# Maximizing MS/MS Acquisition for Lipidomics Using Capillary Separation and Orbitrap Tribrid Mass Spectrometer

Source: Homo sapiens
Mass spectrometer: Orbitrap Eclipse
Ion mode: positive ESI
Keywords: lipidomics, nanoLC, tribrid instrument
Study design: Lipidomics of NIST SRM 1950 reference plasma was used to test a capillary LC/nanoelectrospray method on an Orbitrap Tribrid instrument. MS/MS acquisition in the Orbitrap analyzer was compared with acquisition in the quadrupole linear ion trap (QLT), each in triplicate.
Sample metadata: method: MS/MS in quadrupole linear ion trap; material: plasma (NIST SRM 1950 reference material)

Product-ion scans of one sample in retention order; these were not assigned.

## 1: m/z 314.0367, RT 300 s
54.929:639 81.090:424 91.015:999 92.036:608 99.052:113 123.098:42 149.031:430 149.979:320 221.996:52 225.069:832

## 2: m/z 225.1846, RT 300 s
54.940:999 68.941:43 78.982:96 80.985:283 97.072:46 105.042:476 147.014:63 197.124:111

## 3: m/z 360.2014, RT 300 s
85.064:193 98.974:826 99.981:352 101.106:258 102.109:729 105.017:228 115.037:219 122.969:145 142.103:191 158.963:281 163.072:999 163.939:259 216.097:532 260.070:385

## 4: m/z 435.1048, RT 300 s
58.036:144 98.979:613 102.125:774 123.054:379 124.089:139 163.990:145 184.034:452 202.071:999 284.327:176 285.086:155 334.926:728 335.409:155 367.002:165 385.037:267

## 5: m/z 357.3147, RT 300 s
56.937:519 72.989:968 81.024:366 91.090:651 123.077:739 143.172:999 159.009:565 184.011:428 202.013:495 216.132:981 250.251:558 283.130:287 286.900:782 287.277:719

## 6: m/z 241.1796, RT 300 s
54.962:466 56.934:936 69.076:999 71.064:475 90.915:759 95.134:451 97.025:632 99.966:387 105.010:673 111.030:439 123.108:384 187.036:441 196.899:357 223.082:899

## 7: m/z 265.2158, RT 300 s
57.000:326 58.921:152 81.048:293 84.072:224 85.036:176 98.941:296 102.136:999 123.128:558 134.995:201 144.984:681 158.893:438 177.007:198 215.126:190 224.016:214

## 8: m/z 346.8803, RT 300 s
56.966:111 80.883:339 90.934:101 100.135:79 102.098:213 142.987:132 202.008:91 206.241:100 224.095:999 246.214:88 279.121:112 291.004:109 300.758:73 329.059:115

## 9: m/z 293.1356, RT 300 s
58.034:131 59.008:144 61.995:72 81.043:110 91.000:82 94.985:77 101.053:999 102.103:334 123.120:315 145.087:111 148.978:100 193.103:229 202.077:244 237.151:86

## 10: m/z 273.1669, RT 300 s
57.006:892 71.006:620 81.011:999 83.097:483 105.028:472 123.140:814 144.984:464 149.134:610 151.014:517 200.986:415 215.168:755 246.170:416 247.088:936 257.245:689

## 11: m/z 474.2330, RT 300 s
123.024:89 142.183:120 156.122:90 216.038:999 220.248:75 259.882:362 260.969:82 262.980:109 266.016:84 274.309:92 292.056:127 324.755:81 332.787:206 438.345:83

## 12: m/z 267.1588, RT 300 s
56.975:196 80.999:124 85.012:999 91.073:98 95.106:113 96.995:93 98.973:148 123.116:114 161.090:113 208.888:115 221.154:99 225.960:467 244.062:966 249.032:215

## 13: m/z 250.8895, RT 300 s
57.012:127 59.083:999 84.031:52 95.130:124 98.950:393 120.119:119 145.011:55 148.955:430 153.021:67 177.125:49 191.064:79 223.005:172 227.991:112 232.969:148

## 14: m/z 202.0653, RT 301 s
57.010:73 62.069:434 84.032:221 85.063:92 99.049:171 100.964:75 102.060:999 114.071:98 115.151:132 123.104:118 145.076:347 146.073:70 172.079:56 183.939:62

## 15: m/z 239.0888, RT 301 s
54.965:108 56.977:300 71.039:93 73.051:329 84.874:91 89.055:639 91.020:682 105.058:303 123.057:181 133.010:116 137.105:136 162.986:168 192.948:96 221.051:999

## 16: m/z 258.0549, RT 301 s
57.049:56 57.983:362 123.084:164 158.122:97 174.032:68 175.788:51 176.156:56 184.063:59 186.054:112 186.949:46 202.045:165 212.089:344 213.840:49 229.995:999

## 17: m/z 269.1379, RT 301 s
54.932:410 55.966:135 57.022:253 70.980:99 80.976:87 83.031:128 88.079:68 99.034:999 100.071:599 158.006:143 164.016:626 197.826:70 211.948:63 216.067:70

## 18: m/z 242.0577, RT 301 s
56.954:72 58.056:81 85.998:500 88.022:71 114.040:242 126.078:707 157.970:987 159.977:477 164.070:314 175.945:392 202.202:71 214.071:133 215.972:999 233.819:108

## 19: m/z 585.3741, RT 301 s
102.061:999 123.072:332 166.094:108 184.127:937 202.160:616 283.885:550 284.256:610 301.951:218 302.300:472 385.285:486 402.057:407 467.410:190 485.394:759 486.454:142

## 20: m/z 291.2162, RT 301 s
56.962:999 58.937:401 80.914:300 83.005:301 85.035:318 90.928:172 97.094:185 99.062:190 101.012:185 109.116:185 160.964:169 162.829:179 215.078:332 273.027:337

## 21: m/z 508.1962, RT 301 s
164.063:160 225.997:999 243.980:886 246.154:160 256.117:112 262.011:140 284.936:219 296.949:132 310.106:120 317.239:145 357.962:315 367.418:229 389.992:150 480.099:105

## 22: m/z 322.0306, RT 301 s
62.056:120 81.018:173 88.099:125 90.961:209 98.948:256 102.129:699 143.050:452 158.925:193 164.094:999 181.048:115 193.236:467 220.002:114 245.990:187 260.312:119

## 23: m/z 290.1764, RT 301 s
57.899:226 81.067:630 84.012:327 95.108:150 99.067:403 102.092:504 140.133:188 143.027:318 145.130:563 163.894:209 167.974:161 184.011:131 202.086:999 222.032:280

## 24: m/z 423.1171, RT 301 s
90.978:75 135.086:55 211.217:64 218.810:59 240.189:45 258.958:44 282.017:131 287.012:163 300.126:999 314.896:48 354.837:108 357.202:44 359.231:53 373.107:67

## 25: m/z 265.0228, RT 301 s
57.029:498 62.021:387 81.027:562 84.102:342 84.907:347 98.951:685 123.107:748 143.045:284 144.970:999 146.010:278 158.973:504 176.992:297 202.085:468 224.028:608

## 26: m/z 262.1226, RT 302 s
56.975:204 84.927:206 98.966:484 102.117:145 147.845:198 163.972:138 202.012:999 204.063:827 219.952:517 221.993:142 238.990:192 243.800:225 244.192:456 245.174:166

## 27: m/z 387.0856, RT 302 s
72.992:238 91.074:246 149.036:251 167.007:227 222.962:345 224.976:563 225.979:322 226.950:999 229.106:174 239.057:246 241.007:557 246.075:267 297.056:269 301.026:254

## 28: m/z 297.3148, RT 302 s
54.908:320 56.973:237 69.061:202 70.994:129 72.974:256 81.022:147 83.014:125 91.060:291 225.042:423 226.105:174 226.969:999 228.982:116 280.941:114 282.970:145

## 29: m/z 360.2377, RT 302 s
73.024:141 99.042:801 100.062:239 101.054:109 102.121:699 105.055:203 123.135:367 142.147:200 158.940:189 163.097:999 164.086:155 215.974:196 260.192:222 342.149:136

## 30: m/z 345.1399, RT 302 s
102.038:59 204.034:292 222.092:999
